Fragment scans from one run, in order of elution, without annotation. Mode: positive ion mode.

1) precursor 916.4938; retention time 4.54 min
127.0411,5 140.1079,5 145.0481,5 155.0712,4 162.1264,9
163.0603,6 305.1882,4 412.3315,4 413.3263,6 430.3372,5
431.3325,4 432.3517,9 433.3542,4 898.4726,7 899.4832,6
900.5004,13 901.4982,5 916.4954,100

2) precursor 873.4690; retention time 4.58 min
138.0887,7 143.0673,7 155.0710,14 165.0512,8 168.1043,8
180.1004,12 268.1252,6 348.1717,7 362.2473,10 385.1255,7
433.1395,7 455.1121,6 493.1979,8 533.2311,8 633.2667,7
656.2818,8 871.3416,11 873.4747,100

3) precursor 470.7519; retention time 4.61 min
127.0390,7 140.1071,14 145.0501,13 162.1285,40 163.1313,6
391.1856,9 396.3282,5 414.3374,12 415.3413,4 432.3500,56
433.3539,17 434.3542,5 452.7365,11 453.2396,11 461.7461,76
462.2466,44 462.7487,17 470.7520,100

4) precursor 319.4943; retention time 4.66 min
98.9774,68 108.0826,37 110.9766,46 124.9923,28 141.1159,57
158.9993,71 159.1186,30 161.1333,29 162.1306,100 170.9985,45
180.1028,85 182.0363,29 191.0389,47 201.0106,89 219.0215,73
237.0325,52 261.0329,46 279.0454,42

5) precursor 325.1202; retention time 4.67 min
97.0304,15 108.0835,100 109.0305,11 109.0855,9 115.0401,10
120.0834,10 121.0907,15 127.0403,22 138.0950,18 145.0529,36
156.1056,16 166.0891,30 167.0953,10 168.1063,56 180.1056,100
181.1081,18 199.0898,9 245.1694,36

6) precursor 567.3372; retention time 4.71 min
126.0956,16 133.0876,60 137.0635,16 155.0720,21 177.1126,41
178.0865,17 180.1026,100 181.1099,19 194.1166,17 208.1054,20
228.1408,17 229.1149,20 243.1292,18 287.1515,23 293.1942,18
305.1929,50 341.1387,20 565.3357,18

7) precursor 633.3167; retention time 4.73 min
138.0905,8 164.0689,5 166.0860,22 168.1023,4 180.1019,71
181.1048,14 182.0814,10 210.1115,4 224.1246,5 245.1678,12
287.1767,6 305.1861,100 306.1870,18 311.1290,6 323.1240,10
324.1234,4 361.1745,6 470.7488,14

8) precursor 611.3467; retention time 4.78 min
166.0858,11 180.1033,13 343.1664,39 344.1741,55 345.1819,100
346.1838,25 466.2377,7 468.2503,12 469.2577,13 470.2673,86
471.2709,25 486.2617,68 487.2664,23 488.2727,6 591.3197,6
608.8215,8 609.3312,24 611.3458,97

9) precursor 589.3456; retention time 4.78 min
95.0510,23 111.0464,25 133.0867,100 136.0765,29 137.0619,27
155.0700,41 177.1132,37 180.1010,66 188.0695,22 194.1179,30
199.0966,36 243.1243,29 268.0917,28 283.1281,24 287.1482,31
297.1692,24 463.1885,22 587.3245,29

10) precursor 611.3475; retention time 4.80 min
166.0869,12 180.1022,14 343.1668,19 344.1729,25 345.1821,76
346.1849,13 466.2285,5 468.2512,4 470.2677,72 471.2708,24
472.2689,4 484.2456,5 486.2632,67 487.2635,21 488.2655,6
591.3257,6 609.3297,16 611.3459,100

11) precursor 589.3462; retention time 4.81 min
120.0803,34 121.0649,30 133.0861,100 143.1220,28 159.0894,28
180.1042,76 194.1162,37 206.0851,29 211.1348,25 215.1402,37
256.1343,25 265.1712,27 273.1367,31 298.1430,31 304.1525,25
345.1516,29 351.1198,26 408.1508,25

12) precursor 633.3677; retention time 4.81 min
113.0626,20 120.0802,20 130.0659,20 133.0851,48 155.0711,26
177.1103,20 180.1018,58 239.0828,20 261.1342,21 305.1584,20
343.1684,100 344.1726,60 349.1875,30 393.2116,20 481.2608,18
630.3337,65 630.8375,59 631.3358,32

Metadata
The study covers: Homo sapiens, Rattus norvegicus
MS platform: maXis
Preparation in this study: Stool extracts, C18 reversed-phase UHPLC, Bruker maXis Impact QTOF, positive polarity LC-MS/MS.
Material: stool
Method: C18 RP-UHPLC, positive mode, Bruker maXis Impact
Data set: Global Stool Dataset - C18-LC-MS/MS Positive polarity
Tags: Stool
